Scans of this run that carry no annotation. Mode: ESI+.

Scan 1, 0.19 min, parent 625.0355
m/z|相対強度
289.9431|2
331.9510|2
393.9696|4
413.9745|3
415.9731|2
455.9865|5
475.9934|4
477.9892|5
540.0048|14
541.0096|4
558.0147|5
559.0212|3
622.0283|100
623.0303|37

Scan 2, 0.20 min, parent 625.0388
m/z|相対強度
331.9531|4
351.9594|2
393.9695|7
413.9756|5
415.9721|3
455.9866|5
475.9934|6
477.9886|8
478.9903|2
540.0068|18
541.0081|5
558.0151|7
622.0276|100
623.0317|37

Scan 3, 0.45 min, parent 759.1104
m/z|相対強度
121.0637|34
122.0655|5
138.0893|9
139.0899|3
255.9015|3
284.9241|3
353.8619|5
540.0035|4
559.0129|3
622.0278|100
622.1440|4
623.0335|20
624.0398|3
647.9769|3

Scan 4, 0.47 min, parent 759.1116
m/z|相対強度
121.0642|41
122.0672|4
138.0904|17
307.1010|3
477.9935|4
540.0032|3
602.0121|4
621.7863|3
621.8543|4
621.9004|4
622.0267|100
623.0317|18
624.0323|5
646.9633|3

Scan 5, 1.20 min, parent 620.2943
m/z|相対強度
289.9420|7
331.9522|9
351.9594|7
373.9646|7
393.9695|20
413.9764|14
415.9706|11
455.9850|16
457.9782|7
475.9915|18
477.9880|30
540.0052|100
541.0080|11
558.0153|27

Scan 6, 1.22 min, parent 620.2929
m/z|相対強度
289.9435|12
329.9590|8
331.9539|18
351.9600|11
393.9701|30
413.9762|15
415.9706|17
455.9880|23
457.9821|10
475.9937|28
477.9882|42
540.0059|100
541.0056|13
558.0164|33

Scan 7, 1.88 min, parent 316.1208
m/z|相対強度
137.0816|12
148.0755|39
150.0881|9
162.0888|11
163.0973|10
176.1064|31
188.1063|11
192.1384|50
193.1403|9
201.1143|11
204.1020|11
216.1379|44
234.1484|100
235.1518|19

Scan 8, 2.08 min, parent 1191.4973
m/z|相対強度
337.2519|12
462.2665|100
463.2691|28
464.2677|8
478.2614|14
480.2763|71
481.2788|18
498.2867|58
499.2911|18
514.2805|8
516.2956|15
1013.5731|12
1031.5864|12
1111.5463|8

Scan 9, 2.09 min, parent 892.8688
m/z|相対強度
126.0203|4
337.2518|19
338.2546|7
460.2502|5
462.2657|100
463.2688|31
464.2659|8
478.2604|11
479.2652|4
480.2769|39
481.2795|14
498.2859|26
499.2890|8
516.2948|5

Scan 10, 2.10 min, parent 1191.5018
m/z|相対強度
337.2507|11
462.2666|100
463.2696|31
464.2678|7
480.2762|79
481.2797|23
498.2874|61
499.2905|18
516.2963|16
1013.5756|11
1014.5811|8
1031.5883|12
1032.5903|7
1111.5436|10

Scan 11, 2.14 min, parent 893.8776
m/z|相対強度
319.2417|8
337.2507|25
338.2538|10
352.1571|4
462.2666|100
463.2687|32
464.2688|11
478.2561|4
480.2759|51
481.2799|15
482.2793|7
498.2856|35
499.2872|9
516.2924|5

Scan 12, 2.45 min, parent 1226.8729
m/z|相対強度
337.2516|4
355.2634|69
356.2661|15
357.2691|2
373.2742|100
374.2765|20
375.2793|3
391.2838|17
392.2863|4
409.2932|3
817.5805|6
818.5833|3

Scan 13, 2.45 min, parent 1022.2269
m/z|相対強度
159.1156|3
337.2516|7
355.2631|87
356.2656|21
357.2692|3
373.2736|100
374.2763|25
375.2784|4
391.2834|11
392.2861|3
409.2945|2
817.5789|3

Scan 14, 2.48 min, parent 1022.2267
m/z|相対強度
159.1161|3
319.2391|2
337.2509|9
338.2544|3
343.2641|2
355.2617|84
356.2656|20
357.2684|5
373.2726|100
374.2753|29
375.2791|5
391.2838|13
392.2865|5
817.5778|4

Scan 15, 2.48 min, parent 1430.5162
m/z|相対強度
337.2516|5
355.2620|45
356.2661|14
357.2691|2
373.2732|100
374.2764|29
375.2792|5
391.2830|21
392.2878|7
409.2929|2
817.5793|15
818.5815|7
819.5906|2

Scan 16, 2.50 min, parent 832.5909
m/z|相対強度
335.2343|9
353.2459|66
354.2493|16
355.2616|33
371.2568|67
372.2604|19
373.2721|33
389.2679|100
390.2701|29
391.2779|7
407.2775|66
408.2805|21
424.3044|10
429.2608|19

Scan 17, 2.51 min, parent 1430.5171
m/z|相対強度
355.2621|31
356.2666|8
371.2582|20
372.2614|7
373.2726|100
374.2759|27
389.2675|22
391.2832|54
392.2847|23
407.2779|64
408.2823|14
815.5637|11
817.5807|33
818.5831|13

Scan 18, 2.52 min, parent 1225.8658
m/z|相対強度
337.2516|5
355.2631|47
356.2662|12
371.2572|4
373.2737|100
374.2767|23
375.2787|3
389.2672|3
391.2843|90
392.2870|19
393.2898|3
407.2778|5
817.5796|15
818.5840|7

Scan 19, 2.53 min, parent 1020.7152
m/z|相対強度
159.1166|3
337.2520|6
355.2633|67
356.2662|13
373.2739|100
374.2762|20
375.2789|3
391.2841|69
392.2870|14
393.2889|2
817.5787|5
818.5842|2

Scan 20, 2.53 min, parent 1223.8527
m/z|相対強度
337.2520|5
355.2631|53
356.2661|11
371.2577|2
373.2736|100
374.2767|18
375.2794|3
389.2677|2
391.2843|86
392.2869|18
393.2904|2
407.2787|3
817.5802|12
818.5833|6

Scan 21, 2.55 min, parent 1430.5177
m/z|相対強度
337.2513|5
355.2629|40
356.2655|10
371.2579|3
373.2734|93
374.2758|22
375.2806|3
391.2839|100
392.2868|24
393.2886|4
407.2779|3
817.5797|19
818.5844|10
819.5870|4

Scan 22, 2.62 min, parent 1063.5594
m/z|相対強度
114.0906|3
204.0828|3
355.2619|6
373.2738|14
414.3105|3
431.2714|5
451.2594|3
653.3568|5
654.4276|3
655.2759|100
656.2808|41
657.2854|10
658.2825|6
873.5006|7

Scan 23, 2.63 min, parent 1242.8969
m/z|相対強度
355.2632|10
373.2748|100
374.2774|29
375.2794|3
391.2841|12
392.2873|3
426.3214|37
427.3242|7
431.2764|3
799.5709|4
800.5737|2
817.5822|30
818.5850|13
819.5863|3

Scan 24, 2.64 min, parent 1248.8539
m/z|相対強度
355.2625|16
356.2666|11
373.2739|82
374.2767|73
375.2795|19
426.3201|27
427.3239|22
431.2766|100
432.2794|25
449.2873|16
818.5842|17
819.5859|12
839.5634|28
840.5643|16

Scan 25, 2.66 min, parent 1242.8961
m/z|相対強度
355.2630|18
356.2657|5
373.2738|100
374.2767|21
375.2790|3
391.2843|9
426.3209|42
427.3234|10
431.2763|7
799.5707|4
800.5729|3
817.5812|22
818.5837|11
819.5881|3

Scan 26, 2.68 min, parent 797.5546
m/z|相対強度
161.1308|4
245.1531|5
247.1686|8
261.1828|4
335.2325|4
337.2507|5
353.2464|16
355.2623|92
356.2659|20
357.2734|5
371.2587|11
373.2730|100
374.2753|25
389.2686|14

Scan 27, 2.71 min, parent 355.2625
m/z|相対強度
93.0689|56
105.0699|49
107.0846|60
119.0850|95
131.0852|64
133.1004|62
145.1005|63
147.1155|66
159.1156|62
161.1320|65
185.1330|61
199.1485|48
211.1477|58
355.2648|100

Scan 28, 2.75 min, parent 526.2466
m/z|相対強度
109.1023|6
123.1177|9
126.0229|12
147.1180|7
149.1342|6
169.0816|9
175.1483|8
180.0998|15
182.0537|9
197.0805|100
215.1795|7
219.1013|6
231.1005|9
506.3172|9

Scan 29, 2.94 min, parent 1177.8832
m/z|相対強度
215.1815|3
243.2123|4
274.2643|3
301.2132|3
339.2661|9
355.2653|4
357.2772|100
358.2801|24
373.2744|5
375.2871|17
376.2974|4
391.2265|4
391.2892|4
782.5721|4

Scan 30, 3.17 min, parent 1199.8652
m/z|相対強度
184.0739|2
357.2767|2
358.2827|2
413.2631|6
414.2681|2
415.2811|100
416.2848|26
417.2874|5
433.2905|13
434.2948|2
807.5715|7
808.5743|6

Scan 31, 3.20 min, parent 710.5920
m/z|相対強度
270.2759|3
282.2777|13
283.2807|3
300.2892|18
301.2910|5
318.2993|100
319.3021|24
320.3057|3

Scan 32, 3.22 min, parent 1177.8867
m/z|相対強度
339.2687|13
340.2713|3
357.2800|100
357.9000|4
358.2830|63
359.2851|5
375.2897|45
376.2927|9
393.2993|4
767.5814|5
768.5839|2
785.5932|28
786.5958|15
787.5974|4

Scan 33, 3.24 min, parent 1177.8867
m/z|相対強度
339.2681|6
357.2412|3
357.2800|100
358.2824|26
359.2850|3
375.2890|16
376.2923|3
785.5918|12
786.5942|6

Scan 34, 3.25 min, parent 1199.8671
m/z|相対強度
413.2655|9
414.2693|3
415.2820|100
416.2846|28
417.2881|4
433.2919|26
434.2942|7
807.5717|16
808.5751|8

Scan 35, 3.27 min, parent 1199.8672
m/z|相対強度
413.2655|16
414.2689|5
415.2821|100
416.2851|34
417.2867|5
433.2915|25
434.2959|8
807.5728|15
808.5766|8
809.5769|3

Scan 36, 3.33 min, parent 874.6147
m/z|相対強度
104.1068|15
184.0734|44
185.0772|3
282.2776|2
464.3138|7
482.3235|100
483.3267|23
484.3297|4

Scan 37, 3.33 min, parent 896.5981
m/z|相対強度
104.1064|29
184.0728|2
445.2321|48
446.2337|11
503.3699|11
504.3050|100
504.3724|4
505.3080|26
506.3068|6

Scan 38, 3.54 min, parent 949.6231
m/z|相対強度
104.1063|11
184.0728|50
185.0740|3
478.3302|8
479.3307|3
496.3388|100
497.3413|28
498.3459|4
518.3203|3

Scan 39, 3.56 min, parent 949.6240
m/z|相対強度
104.1064|20
184.0735|38
185.0762|3
478.3289|6
479.3311|3
496.3388|100
497.3420|29
498.3435|6

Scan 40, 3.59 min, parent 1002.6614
m/z|相対強度
104.1060|36
184.0735|35
459.2496|24
460.2491|4
478.3257|9
496.3391|100
497.3421|28
498.3467|6
508.3372|6
510.3549|6
518.3201|79
519.3239|30
991.6693|15
992.6734|7

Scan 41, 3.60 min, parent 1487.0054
m/z|相対強度
104.1062|11
184.0724|12
478.3278|4
496.3395|100
497.3418|27
498.3440|5
510.3559|2
599.4408|4
991.6700|52
992.6745|31
993.6744|9

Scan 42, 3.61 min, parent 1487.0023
m/z|相対強度
104.1061|7
184.0727|11
478.3291|4
496.3396|100
497.3426|23
498.3440|4
510.3542|2
599.4382|3
991.6705|52
992.6747|25
993.6774|9

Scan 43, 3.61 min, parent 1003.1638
m/z|相対強度
104.1063|32
184.0725|30
459.2471|22
460.2516|6
478.3295|6
496.3385|100
497.3424|26
498.3440|5
508.3373|5
510.3522|4
518.3204|72
519.3240|23
991.6697|14
992.6747|9

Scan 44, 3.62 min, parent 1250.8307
m/z|相対強度
104.1067|25
184.0735|32
459.2486|10
478.3301|5
496.3383|100
497.3415|29
518.3195|68
519.3228|19
599.4406|6
991.6691|23
992.6744|14
993.6784|5
1013.6491|22
1014.6511|15

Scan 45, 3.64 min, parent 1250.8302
m/z|相対強度
104.1064|29
184.0725|43
459.2480|13
460.2494|9
496.3389|100
497.3419|28
498.3472|6
510.3540|9
518.3209|55
519.3248|21
991.6687|25
992.6779|15
1013.6567|19
1014.6602|8

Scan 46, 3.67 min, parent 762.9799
m/z|相対強度
104.1055|37
184.0726|100
185.0771|10
186.0807|4
459.2441|23
460.2479|6
485.7848|4
496.3401|6
515.3152|6
515.8095|8
516.3098|3
518.3220|17
519.3290|6
762.9775|6

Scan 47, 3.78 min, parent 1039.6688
m/z|相対強度
104.1062|48
184.0734|45
459.2486|32
460.2515|9
485.2637|28
486.2668|6
504.3451|7
518.3196|54
519.3217|14
522.3538|100
523.3575|14
544.3372|59
545.3400|20
1039.6680|15

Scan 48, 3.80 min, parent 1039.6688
m/z|相対強度
104.1061|42
184.0733|40
459.2468|17
485.2647|27
486.2693|8
496.3425|5
504.3422|7
518.3198|51
519.3246|15
522.3543|100
523.3592|12
544.3363|50
545.3387|19
1039.6671|11

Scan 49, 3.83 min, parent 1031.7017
m/z|相対強度
104.1062|35
184.0736|77
185.0774|7
496.3381|7
510.3532|77
511.3592|17
518.3201|10
522.3532|100
523.3557|14
524.3605|7
532.3373|11
544.3357|14
545.3378|8
1031.7023|15

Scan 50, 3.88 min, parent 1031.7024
m/z|相対強度
104.1062|26
184.0728|48
185.0746|6
485.2608|6
492.3455|5
510.3539|89
511.3558|26
512.3629|6
522.3553|100
523.3564|29
524.3568|5
532.3294|6
544.3338|8
1031.6993|23

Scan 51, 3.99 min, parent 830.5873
m/z|相対強度
104.1065|54
105.1075|3
146.9815|6
184.0722|12
327.2907|6
473.2633|89
474.2687|18
528.3391|4
530.3472|6
532.3361|100
533.3385|36
534.3455|7
544.3290|3
645.4819|4

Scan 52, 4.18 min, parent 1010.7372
m/z|相対強度
104.1062|19
146.9814|4
184.0729|20
185.0776|4
341.3026|6
482.3213|5
487.2791|40
488.2829|11
524.3694|16
525.3727|23
526.3768|10
546.3513|100
547.3552|29
548.3568|8

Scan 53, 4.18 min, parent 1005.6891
m/z|相対強度
104.1066|14
184.0732|50
185.0759|4
341.3040|3
482.3271|4
487.2793|4
506.3614|7
507.3647|3
524.3703|100
525.3736|31
526.3787|8
546.3516|7

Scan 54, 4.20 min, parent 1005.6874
m/z|相対強度
104.1062|11
184.0735|53
185.0763|3
341.3047|3
506.3600|5
524.3704|100
525.3733|32
526.3780|5
546.3488|8

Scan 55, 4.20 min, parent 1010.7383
m/z|相対強度
104.1061|19
184.0730|33
185.0776|8
341.3037|9
487.2793|34
488.2829|9
507.3553|4
524.3721|21
525.3733|30
526.3738|13
527.3798|3
546.3526|100
547.3544|32
548.3566|4

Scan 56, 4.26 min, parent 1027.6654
m/z|相対強度
86.0965|3
104.1063|24
105.1074|3
184.0759|11
216.0795|2
487.2768|42
488.2798|14
489.2890|5
524.3668|15
525.3698|4
546.2407|3
546.3512|100
547.3553|29
548.3586|8

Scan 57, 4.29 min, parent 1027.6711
m/z|相対強度
104.1059|25
146.9799|4
184.0728|9
487.2792|26
488.2844|11
489.2935|3
521.5129|4
524.3643|17
525.3765|4
546.3507|100
547.2168|3
547.3554|30
548.3664|10
648.2957|3

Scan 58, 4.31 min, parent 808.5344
m/z|相対強度
104.1061|22
105.1072|3
124.9994|4
146.9801|6
184.0731|100
185.0738|4
186.0810|4
341.3111|3
487.2771|33
488.2837|12
546.2870|3
546.3528|32
547.3542|11
548.3508|4

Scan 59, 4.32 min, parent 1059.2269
m/z|相対強度
104.1063|45
184.0723|44
487.2771|28
488.2796|14
506.3581|10
524.3698|100
525.3747|30
538.3877|12
546.3521|99
547.3560|28
548.3561|11
1047.7360|15
1048.7415|11
1049.7407|7

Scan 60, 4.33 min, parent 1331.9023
m/z|相対強度
104.1061|35
184.0737|28
487.2788|24
488.2805|5
524.3680|10
525.3752|5
538.3875|7
546.3530|100
547.3558|29
548.3581|9
1066.6996|5
1069.7142|32
1070.7198|14
1071.7280|8

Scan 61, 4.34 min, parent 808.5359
m/z|相対強度
104.1062|41
124.9980|5
146.9780|5
184.0724|100
185.0767|5
186.0743|4
487.2779|42
488.2823|18
489.2811|4
506.3626|3
546.3539|39
547.3553|12
548.3565|5
806.5417|4

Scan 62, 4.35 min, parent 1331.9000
m/z|相対強度
104.1064|43
105.1114|9
184.0728|36
487.2788|29
488.2821|8
524.3717|11
525.3766|6
538.3892|8
546.3527|100
547.3553|35
548.3580|7
1069.7185|36
1070.7188|21
1071.7272|6

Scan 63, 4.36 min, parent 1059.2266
m/z|相対強度
104.1064|40
184.0737|31
487.2772|35
488.2819|9
506.3568|10
524.3697|100
525.3734|30
526.3837|9
538.3798|7
546.3535|97
547.3537|25
548.3540|8
1047.7346|10
1048.7445|8

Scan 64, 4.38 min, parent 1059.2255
m/z|相対強度
104.1067|46
184.0725|41
487.2777|43
488.2811|22
506.3607|12
524.3705|100
525.3194|10
525.3721|36
526.3777|7
538.3902|13
546.3541|87
547.3565|29
1047.7358|21
1048.7428|7

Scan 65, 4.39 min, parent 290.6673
m/z|相対強度
86.0946|20
104.1067|14
106.0613|11
140.1134|13
162.9473|13
182.0920|11
183.1043|16
184.0760|18
184.1077|13
197.1078|16
198.1137|100
199.1139|13
216.9783|29
288.1586|12

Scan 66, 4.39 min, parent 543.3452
m/z|相対強度
86.0965|2
104.1066|33
146.9813|21
341.3036|21
342.3088|4
443.2502|2
487.2792|100
488.2819|12

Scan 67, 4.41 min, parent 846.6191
m/z|相対強度
104.1064|28
146.9817|3
487.2800|60
488.2832|14
489.2840|3
546.3528|100
547.3553|26
548.3570|5

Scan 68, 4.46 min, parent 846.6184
m/z|相対強度
104.1062|25
146.9809|3
487.2791|58
488.2823|14
489.2857|3
546.3524|100
547.3558|23
548.3565|4

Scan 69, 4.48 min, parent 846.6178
m/z|相対強度
104.1061|33
105.1097|2
146.9822|3
487.2794|69
488.2823|14
489.2830|3
546.3521|100
547.3549|28
548.3569|5

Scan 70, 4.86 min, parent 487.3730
m/z|相対強度
95.0873|5
105.0649|5
110.0710|5
122.0309|7
128.0406|5
140.0685|6
184.0739|8
197.0813|23
241.0492|5
284.1211|5
362.9584|5
365.3296|5
445.2863|8
487.3710|100

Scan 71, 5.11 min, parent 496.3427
m/z|相対強度
86.0946|7
98.9844|10
104.1046|16
124.9986|11
155.0103|5
175.1149|13
184.0731|100
186.0814|8
239.2224|6
313.2785|5
322.3476|18
323.3492|7
478.3397|5
496.3406|9

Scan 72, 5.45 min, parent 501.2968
m/z|相対強度
147.1195|3
151.0755|6
151.1147|5
157.0994|3
164.0434|3
173.0629|5
184.0767|5
197.0813|11
205.0774|4
208.0515|4
238.2132|3
253.1406|3
499.3341|6
501.2970|100

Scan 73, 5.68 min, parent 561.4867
m/z|相対強度
95.0850|29
109.1015|18
133.1017|14
135.1140|15
184.0719|15
293.2462|15
307.2652|18
391.3548|24
405.3665|14
445.3716|14
449.3588|16
543.4747|17
544.4847|18
561.4872|100

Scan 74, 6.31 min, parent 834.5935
m/z|相対強度
86.1002|7
146.9806|18
164.9922|5
184.0728|100
185.0784|10
265.2527|7
649.4714|5
649.5112|7
651.5282|8
652.5453|7
652.6091|6
653.5577|6
832.5669|6
834.5987|6

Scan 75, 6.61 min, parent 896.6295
m/z|相対強度
216.1353|8
264.2673|16
272.2582|12
282.2793|53
283.2825|23
300.2884|19
508.5070|10
536.5007|15
537.5170|13
554.5129|100
555.5167|34
572.5239|35
573.5234|25
574.5305|10

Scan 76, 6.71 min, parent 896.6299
m/z|相対強度
264.2672|13
265.2583|8
272.2560|13
282.2783|38
283.2812|10
300.2849|12
301.2966|7
318.3016|9
536.5010|24
537.5076|7
554.5140|100
555.5149|28
572.5234|54
573.5279|21

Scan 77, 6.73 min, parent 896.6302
m/z|相対強度
264.2704|24
265.2552|13
272.2558|10
282.2794|43
283.2790|11
300.2900|22
314.2749|10
518.4855|8
537.5017|11
554.5151|100
555.5219|38
556.5117|11
572.5222|52
573.5157|24

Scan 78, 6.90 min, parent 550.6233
m/z|相対強度
104.1078|7
133.0829|7
135.1098|7
230.1262|7
236.2444|7
264.2609|6
268.2523|8
268.2967|7
269.1978|8
298.3514|11
305.1257|8
318.1673|7
548.3344|8
550.6285|100

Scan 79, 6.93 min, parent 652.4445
m/z|相対強度
148.0758|3
178.1229|4
184.0730|5
218.1534|100
219.1577|17
220.1577|5
264.2702|11
266.2843|3
282.2728|3
435.2143|3
435.2992|89
436.3005|28
437.2936|3
632.6386|3

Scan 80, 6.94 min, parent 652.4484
m/z|相対強度
178.1245|2
184.0726|4
218.1533|100
219.1573|11
252.2699|3
264.2682|12
265.2680|3
269.1687|2
282.2837|4
284.2946|3
435.3000|58
436.3032|22
437.3077|10
636.4124|3

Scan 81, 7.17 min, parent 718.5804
m/z|相対強度
184.0724|100
186.0808|13
264.2682|25
265.2553|9
282.2797|38
300.2876|12
301.2949|13
302.2924|10
318.3058|9
429.2379|8
520.5002|10
538.5137|47
539.5184|14
556.5289|14

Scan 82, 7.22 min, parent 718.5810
m/z|相対強度
184.0737|79
252.2681|26
254.2455|12
264.2686|100
265.2706|20
272.2469|13
282.2776|44
300.2873|22
518.4872|17
520.4987|18
536.5057|14
538.5203|25
539.5197|18
556.5229|16

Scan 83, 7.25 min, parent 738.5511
m/z|相対強度
90.0660|7
120.9615|7
184.0734|100
185.0793|21
218.1660|7
224.1510|7
283.2762|7
285.1798|8
439.2382|8
505.3437|9
555.5110|10
558.4813|7
670.2154|7
738.5508|78

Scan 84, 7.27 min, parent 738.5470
m/z|相対強度
93.0306|7
117.0930|7
157.1171|7
175.1273|12
184.0728|73
185.0710|10
186.0758|17
409.2638|8
454.3319|7
555.5068|7
560.4785|7
573.5353|7
611.8068|7
738.5452|100

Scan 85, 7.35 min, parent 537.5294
m/z|相対強度
147.1156|7
252.2706|7
262.2607|8
264.2662|10
265.2774|10
281.2997|17
282.2312|8
282.2793|100
283.2810|31
297.2874|7
299.3053|16
300.3007|10
301.2905|6
312.3087|6

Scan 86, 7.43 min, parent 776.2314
m/z|相対強度
184.0727|34
223.0623|52
225.0432|28
281.0517|18
285.0091|23
299.0604|73
355.0674|100
356.0689|31
359.0284|54
360.0356|20
371.1044|27
373.0804|22
415.0442|18
429.0835|23

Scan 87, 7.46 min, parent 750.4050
m/z|相対強度
146.9812|22
165.0909|14
184.0719|41
185.0806|12
243.1627|7
476.3109|7
497.8268|8
549.5428|8
571.4653|9
695.4608|15
709.3799|100
710.3829|52
711.3815|41
712.3819|27

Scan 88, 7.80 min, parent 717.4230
m/z|相対強度
136.0908|9
151.1113|10
175.1325|6
184.0737|10
193.1585|10
228.1470|7
243.1379|6
364.1683|7
441.2119|12
497.1632|6
497.2791|100
498.2773|25
499.2841|16
717.4240|23

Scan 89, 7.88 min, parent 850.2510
m/z|相対強度
167.0575|22
223.0625|45
225.0437|23
285.0041|33
299.0620|36
300.0616|20
341.0177|18
355.0695|100
356.0662|31
359.0265|49
371.1000|36
373.0847|23
429.0919|21
445.1133|23

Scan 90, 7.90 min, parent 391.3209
m/z|相対強度
51.9950|5
63.0042|5
78.0316|6
106.0328|5
106.0647|100
107.0692|12
130.0653|4
142.0342|7
146.1023|6
149.0244|11
356.3270|7
389.2473|8

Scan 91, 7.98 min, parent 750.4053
m/z|相対強度
146.9804|7
166.0672|3
184.0735|24
185.0773|3
549.4793|5
571.4673|4
653.3189|3
695.4771|4
709.2618|3
709.3802|100
710.3823|52
711.3815|48
712.3833|21
750.4155|3

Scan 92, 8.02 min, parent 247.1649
m/z|相対強度
83.0625|7
107.0606|38
123.9876|6
124.0553|6
124.0859|100
125.0928|24
148.0562|7
148.0850|40
148.1158|6
149.0863|7
150.0687|7
165.1139|11
189.1101|12
245.2030|6

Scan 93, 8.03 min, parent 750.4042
m/z|相対強度
124.9996|5
140.0690|3
146.9805|27
184.0720|100
185.0774|10
186.0766|4
200.9467|3
549.4838|10
571.4667|12
695.4550|6
709.3729|10
710.3696|4
711.3762|7
748.5753|5

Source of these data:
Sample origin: Mus musculus
Acquired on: impact
Sample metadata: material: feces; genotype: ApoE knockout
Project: ApoE-Knockout Mice Hypoxia Antibiotics
Tags: Fecal, Mouse, Hypoxia
Accession: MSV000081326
